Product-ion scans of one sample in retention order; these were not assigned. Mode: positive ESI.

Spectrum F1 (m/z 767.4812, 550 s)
120.966 (7), 164.006 (10), 176.989 (4), 184.074 (39), 195.003 (100), 373.232 (3), 573.484 (13), 574.496 (8), 595.464 (9), 596.469 (7), 603.542 (8), 625.512 (3), 629.549 (8), 767.483 (19)

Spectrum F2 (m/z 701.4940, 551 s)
301.212 (15), 302.216 (2), 373.233 (100), 374.236 (23), 375.239 (3)

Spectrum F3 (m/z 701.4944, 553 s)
301.212 (16), 302.216 (3), 373.233 (100), 374.237 (20), 375.239 (2)

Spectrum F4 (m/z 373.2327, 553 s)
116.992 (3), 283.263 (2), 301.211 (100), 302.216 (13), 373.234 (58)

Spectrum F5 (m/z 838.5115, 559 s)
146.981 (14), 184.074 (49), 575.503 (100), 576.508 (49), 577.508 (11), 597.481 (10), 598.486 (8), 652.599 (11), 655.568 (9), 721.477 (21), 776.589 (17), 777.590 (10), 780.550 (35), 781.555 (14)

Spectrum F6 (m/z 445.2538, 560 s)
116.992 (2), 301.212 (49), 302.214 (9), 373.233 (100), 374.237 (23), 375.239 (3), 443.337 (1), 445.253 (15)

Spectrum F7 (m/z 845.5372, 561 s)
373.233 (21), 374.237 (4), 445.254 (100), 446.257 (25), 447.260 (4)

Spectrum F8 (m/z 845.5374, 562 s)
373.233 (28), 374.236 (5), 445.254 (100), 446.258 (26), 447.260 (4)

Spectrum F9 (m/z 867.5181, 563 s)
123.041 (5), 184.075 (3), 373.233 (51), 374.233 (9), 375.233 (3), 445.255 (100), 446.255 (21), 447.260 (5), 593.277 (5), 723.478 (12), 795.498 (47), 796.497 (21), 797.495 (5), 867.514 (63)

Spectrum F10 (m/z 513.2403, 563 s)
123.042 (6), 125.019 (4), 256.264 (5), 301.212 (16), 302.212 (7), 367.175 (4), 373.233 (100), 374.235 (22), 375.248 (5), 445.253 (39), 446.258 (8)

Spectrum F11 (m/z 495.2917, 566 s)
137.059 (2), 423.271 (11), 424.276 (4), 495.293 (100)

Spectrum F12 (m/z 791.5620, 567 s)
164.010 (3), 184.073 (100), 185.079 (8), 186.080 (6), 198.974 (12), 603.535 (14), 604.534 (7), 605.552 (16), 606.556 (6), 607.553 (2), 788.519 (5), 788.620 (3), 789.466 (17), 789.616 (2)

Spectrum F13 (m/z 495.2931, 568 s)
423.272 (18), 424.275 (5), 425.273 (1), 495.293 (100)

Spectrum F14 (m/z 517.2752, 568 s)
123.044 (2), 293.170 (1), 301.213 (17), 302.211 (2), 373.234 (100), 374.238 (24), 375.240 (4), 445.254 (79), 446.256 (21), 447.259 (4), 517.275 (11)

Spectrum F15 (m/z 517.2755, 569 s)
181.086 (2), 301.211 (19), 302.217 (4), 373.233 (100), 374.236 (23), 375.239 (3), 445.254 (58), 446.258 (23), 447.267 (2), 515.397 (2), 517.273 (10)

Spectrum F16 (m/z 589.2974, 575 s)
184.890 (5), 373.235 (36), 374.237 (14), 445.256 (63), 446.260 (14), 447.259 (6), 517.273 (43), 518.275 (20), 558.020 (6), 559.019 (4), 587.295 (4), 587.459 (6), 587.550 (100), 589.295 (15)

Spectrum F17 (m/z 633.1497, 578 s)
223.066 (4), 285.013 (2), 287.005 (4), 301.062 (2), 355.067 (2), 356.070 (2), 357.072 (4), 359.034 (3), 360.027 (2), 373.094 (3), 631.433 (2), 633.150 (100)

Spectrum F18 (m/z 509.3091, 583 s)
123.040 (7), 163.071 (4), 175.108 (3), 181.084 (6), 195.101 (3), 209.080 (5), 255.117 (4), 281.140 (4), 283.265 (5), 437.288 (8), 438.297 (4), 507.282 (5), 507.326 (6), 509.309 (100)

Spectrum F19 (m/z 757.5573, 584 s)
184.073 (53), 185.076 (3), 329.243 (10), 330.247 (2), 401.264 (100), 402.268 (25), 403.271 (3)

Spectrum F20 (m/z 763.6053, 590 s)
184.073 (100), 185.077 (17), 186.078 (6), 195.003 (14), 335.149 (5), 335.182 (6), 337.164 (7), 338.343 (9), 339.139 (8), 393.297 (83), 394.301 (15), 451.301 (8), 473.285 (7), 760.581 (8)

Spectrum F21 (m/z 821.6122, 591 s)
184.074 (2), 281.173 (1), 393.185 (1), 393.298 (100), 394.301 (26), 395.168 (2), 395.206 (2), 395.305 (3), 397.185 (2), 451.303 (79), 452.307 (25), 453.310 (4)

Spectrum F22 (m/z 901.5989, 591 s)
401.265 (17), 402.268 (4), 473.285 (100), 474.288 (26), 475.292 (5)

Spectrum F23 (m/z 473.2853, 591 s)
249.069 (1), 305.129 (3), 306.132 (1), 329.244 (43), 330.246 (10), 361.191 (6), 362.195 (1), 401.264 (100), 402.267 (29), 403.269 (3), 417.256 (1), 471.368 (1), 473.284 (17)

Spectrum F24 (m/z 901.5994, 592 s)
401.265 (20), 402.267 (4), 473.285 (100), 474.289 (27), 475.292 (4)

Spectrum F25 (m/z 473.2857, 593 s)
116.992 (1), 249.066 (2), 305.131 (3), 329.243 (44), 330.247 (10), 361.192 (5), 362.200 (1), 401.264 (100), 402.268 (26), 403.268 (3), 473.284 (20)

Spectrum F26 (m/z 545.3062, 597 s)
116.993 (1), 329.244 (18), 330.246 (4), 401.264 (100), 402.268 (26), 403.270 (3), 473.285 (91), 474.290 (20), 475.292 (4), 545.306 (13)

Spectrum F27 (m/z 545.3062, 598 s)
116.992 (1), 329.243 (19), 330.246 (4), 401.264 (100), 402.267 (25), 403.272 (3), 473.285 (80), 474.289 (24), 475.294 (5), 543.391 (1), 543.432 (1), 545.305 (16)

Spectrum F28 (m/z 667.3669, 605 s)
123.041 (1), 132.987 (1), 239.052 (1), 311.075 (1), 311.294 (3), 401.106 (2), 451.293 (1), 523.326 (5), 524.328 (3), 595.347 (26), 596.349 (12), 597.354 (2), 598.352 (1), 667.368 (100)

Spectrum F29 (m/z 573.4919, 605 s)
145.046 (4), 184.889 (4), 267.268 (8), 571.284 (3), 573.497 (100)

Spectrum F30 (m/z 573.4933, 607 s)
109.104 (3), 184.891 (5), 237.113 (5), 267.269 (4), 311.149 (4), 571.421 (5), 571.488 (4), 573.497 (100)

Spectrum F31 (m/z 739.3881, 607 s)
184.073 (5), 337.274 (3), 473.132 (5), 595.343 (5), 597.494 (9), 598.492 (4), 599.505 (4), 601.517 (4), 602.511 (4), 603.535 (18), 667.366 (23), 668.360 (9), 737.514 (5), 739.386 (100)

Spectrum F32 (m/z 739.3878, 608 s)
164.008 (10), 184.074 (7), 209.079 (4), 306.278 (9), 433.230 (4), 595.333 (7), 597.486 (29), 598.496 (12), 601.518 (6), 603.526 (9), 667.361 (24), 668.370 (7), 736.509 (4), 739.387 (100)

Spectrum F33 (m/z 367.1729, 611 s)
179.069 (100), 179.103 (47), 181.083 (58), 184.887 (80), 202.899 (51), 209.078 (53), 237.109 (58), 307.188 (56), 365.108 (62), 365.166 (56), 367.169 (72)

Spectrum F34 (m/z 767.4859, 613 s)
120.967 (5), 123.117 (7), 164.008 (12), 184.074 (38), 195.003 (100), 223.102 (5), 449.300 (5), 573.491 (18), 574.487 (9), 595.468 (10), 629.550 (66), 630.556 (25), 765.502 (6), 767.490 (28)

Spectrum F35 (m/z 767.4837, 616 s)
93.072 (5), 95.085 (7), 121.100 (9), 123.117 (5), 146.981 (6), 164.009 (10), 184.074 (23), 195.003 (100), 573.488 (21), 595.470 (5), 629.549 (72), 630.550 (26), 765.510 (7), 767.484 (21)

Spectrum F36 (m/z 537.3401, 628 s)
80.947 (2), 123.042 (4), 181.085 (2), 184.889 (4), 237.109 (3), 281.290 (5), 282.279 (15), 283.283 (5), 299.309 (4), 371.169 (2), 445.269 (2), 535.316 (4), 537.340 (100)

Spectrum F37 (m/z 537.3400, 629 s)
137.058 (5), 183.063 (5), 184.890 (9), 209.087 (5), 237.112 (6), 251.091 (5), 281.298 (6), 282.279 (42), 283.283 (15), 371.162 (5), 535.324 (6), 537.339 (100)

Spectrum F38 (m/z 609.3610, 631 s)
107.968 (4), 135.076 (4), 193.083 (4), 197.080 (10), 205.084 (4), 255.122 (5), 283.266 (8), 307.191 (5), 409.221 (4), 451.306 (5), 606.429 (7), 606.696 (10), 607.424 (5), 609.361 (100)

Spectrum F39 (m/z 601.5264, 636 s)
107.968 (5), 123.040 (11), 181.083 (5), 184.887 (5), 557.499 (6), 601.526 (100)

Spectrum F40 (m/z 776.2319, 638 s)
184.073 (50), 223.064 (27), 281.055 (24), 285.007 (22), 297.081 (12), 299.063 (25), 300.063 (12), 355.070 (100), 356.071 (37), 357.065 (21), 359.031 (18), 371.100 (31), 429.085 (20), 430.089 (12)

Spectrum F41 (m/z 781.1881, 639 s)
86.097 (2), 123.080 (1), 124.999 (2), 146.982 (2), 184.073 (100), 185.076 (6), 355.070 (2), 357.060 (1), 597.486 (3), 721.478 (2), 781.188 (23)

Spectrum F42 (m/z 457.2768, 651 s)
121.065 (5), 150.064 (6), 181.087 (7), 193.121 (6), 209.080 (10), 223.096 (7), 237.116 (7), 457.277 (100)

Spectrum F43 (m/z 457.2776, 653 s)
123.045 (9), 181.087 (7), 193.082 (7), 197.081 (9), 209.081 (14), 211.092 (7), 255.124 (7), 269.141 (5), 270.316 (5), 311.140 (6), 455.214 (5), 455.334 (9), 457.279 (100)

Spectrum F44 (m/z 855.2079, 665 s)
223.063 (11), 285.006 (9), 299.057 (17), 355.071 (29), 356.067 (21), 357.071 (19), 359.030 (9), 359.064 (8), 360.028 (11), 361.028 (11), 371.100 (12), 373.100 (15), 429.087 (11), 855.208 (100)

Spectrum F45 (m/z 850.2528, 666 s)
223.063 (16), 281.052 (11), 285.010 (21), 297.084 (11), 299.064 (21), 341.020 (20), 355.070 (100), 356.070 (42), 357.067 (14), 359.029 (36), 371.103 (34), 429.088 (19), 430.087 (10), 445.122 (11)

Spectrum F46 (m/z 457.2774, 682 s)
107.966 (5), 123.043 (19), 163.071 (7), 181.084 (7), 183.070 (5), 193.084 (6), 197.082 (7), 223.094 (8), 237.111 (6), 251.123 (5), 267.118 (9), 325.126 (5), 455.261 (6), 457.277 (100)

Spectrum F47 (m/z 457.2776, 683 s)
123.040 (10), 137.061 (6), 181.083 (7), 197.080 (7), 209.081 (10), 237.107 (6), 255.120 (7), 267.119 (6), 281.142 (6), 307.150 (8), 455.183 (6), 455.224 (8), 455.369 (6), 457.277 (100)

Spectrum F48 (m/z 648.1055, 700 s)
123.041 (23), 132.986 (15), 175.033 (9), 181.085 (8), 195.099 (11), 223.097 (8), 339.147 (9), 341.163 (8), 345.159 (8), 405.215 (8), 585.467 (8), 645.391 (9), 645.500 (14), 648.107 (100)

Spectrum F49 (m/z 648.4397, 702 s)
107.966 (7), 123.044 (11), 147.003 (5), 175.034 (6), 181.084 (8), 197.079 (5), 265.276 (5), 312.055 (4), 321.168 (6), 385.184 (4), 480.238 (5), 648.444 (100)

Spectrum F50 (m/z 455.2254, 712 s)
123.041 (100), 158.963 (38), 163.075 (36), 181.085 (59), 193.083 (45), 209.079 (49), 223.094 (36), 237.111 (36), 249.107 (42), 251.121 (37), 267.117 (32), 323.148 (41), 453.205 (66), 455.225 (69)

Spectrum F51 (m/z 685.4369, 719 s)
685.314 (1), 685.436 (100)

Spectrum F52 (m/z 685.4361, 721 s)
685.436 (100)

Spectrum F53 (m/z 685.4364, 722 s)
685.436 (100)

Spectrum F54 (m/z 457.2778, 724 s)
121.065 (5), 123.040 (7), 181.081 (5), 197.076 (8), 267.122 (8), 313.161 (5), 325.154 (4), 371.182 (5), 455.196 (4), 455.310 (4), 457.278 (100)

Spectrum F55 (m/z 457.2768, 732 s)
90.977 (5), 123.042 (13), 135.005 (4), 153.053 (5), 175.034 (4), 179.066 (5), 181.085 (5), 209.079 (6), 221.113 (4), 223.089 (5), 235.131 (4), 237.109 (9), 251.123 (4), 457.278 (100)

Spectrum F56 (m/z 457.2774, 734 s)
90.978 (5), 121.064 (6), 123.042 (17), 132.985 (5), 181.083 (8), 197.076 (5), 209.078 (4), 237.111 (5), 295.149 (4), 329.158 (5), 373.225 (4), 455.216 (4), 455.330 (6), 457.278 (100)

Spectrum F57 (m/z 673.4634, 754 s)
167.067 (4), 183.172 (4), 295.158 (4), 329.157 (4), 383.315 (17), 405.296 (10), 406.305 (5), 439.379 (9), 461.359 (9), 605.475 (100), 606.484 (46), 607.480 (4), 670.422 (4), 671.596 (5)

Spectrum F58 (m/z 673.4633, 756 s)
107.964 (4), 123.042 (9), 181.082 (7), 193.084 (4), 237.105 (6), 329.150 (7), 367.174 (5), 383.316 (11), 405.299 (13), 439.377 (5), 461.365 (9), 605.476 (100), 606.477 (40), 607.476 (13)

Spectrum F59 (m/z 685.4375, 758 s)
123.042 (10), 137.051 (5), 175.034 (5), 181.083 (5), 197.081 (11), 209.081 (7), 226.949 (7), 255.118 (8), 351.179 (11), 369.194 (7), 605.476 (10), 683.435 (13), 683.629 (7), 685.438 (100)

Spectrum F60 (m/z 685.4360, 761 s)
137.055 (5), 179.106 (10), 193.088 (8), 195.097 (9), 226.950 (11), 237.109 (7), 243.948 (6), 249.110 (6), 267.122 (6), 309.133 (6), 353.155 (5), 683.352 (9), 683.432 (14), 685.436 (100)

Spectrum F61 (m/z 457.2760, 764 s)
90.976 (4), 123.041 (6), 165.051 (4), 181.083 (8), 184.976 (4), 195.099 (5), 197.080 (8), 209.076 (5), 237.109 (5), 253.104 (5), 313.162 (3), 455.227 (5), 455.302 (4), 457.277 (100)

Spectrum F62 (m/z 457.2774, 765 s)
93.072 (4), 123.040 (5), 132.988 (4), 193.084 (7), 195.099 (4), 209.083 (6), 255.121 (4), 267.122 (6), 268.301 (4), 275.129 (4), 307.148 (4), 323.147 (7), 455.299 (5), 457.280 (100)

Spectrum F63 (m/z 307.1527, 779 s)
123.043 (5), 207.101 (6), 219.137 (9), 235.094 (6), 249.113 (8), 251.085 (6), 305.158 (100), 307.153 (20)

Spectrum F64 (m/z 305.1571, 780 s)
303.143 (15), 305.158 (100)

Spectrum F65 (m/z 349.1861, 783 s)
291.157 (4), 293.133 (8), 347.170 (12), 347.221 (4), 349.184 (100)

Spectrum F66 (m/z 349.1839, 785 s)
213.011 (4), 235.132 (3), 291.157 (5), 293.133 (6), 347.133 (3), 347.169 (15), 347.214 (3), 349.182 (100)

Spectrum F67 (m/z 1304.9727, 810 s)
622.033 (3), 683.954 (22), 684.950 (6), 685.946 (10), 701.961 (100), 702.967 (12), 703.958 (45), 704.958 (7), 711.955 (22), 713.956 (5), 724.977 (2), 1304.971 (25)

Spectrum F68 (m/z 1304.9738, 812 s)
622.024 (8), 683.950 (22), 685.950 (11), 701.960 (100), 702.971 (18), 703.961 (49), 704.965 (4), 705.961 (3), 711.956 (24), 713.948 (8), 1304.977 (24)

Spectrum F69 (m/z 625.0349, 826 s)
331.954 (1), 351.960 (1), 393.971 (3), 413.977 (2), 415.974 (2), 455.988 (2), 475.994 (2), 477.990 (4), 540.007 (11), 541.010 (2), 558.017 (4), 622.029 (100), 623.032 (17)

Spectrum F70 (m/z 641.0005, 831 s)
168.003 (15), 602.025 (100)

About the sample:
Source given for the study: food metagenome
Mass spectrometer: maXis
Preparation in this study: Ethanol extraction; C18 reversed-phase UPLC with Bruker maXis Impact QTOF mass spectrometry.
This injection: method: C18 RP-UPLC, Bruker maXis Impact QTOF; extract: ethanol; material: food
Dataset: ONR - Human Diet - QTOF
MassIVE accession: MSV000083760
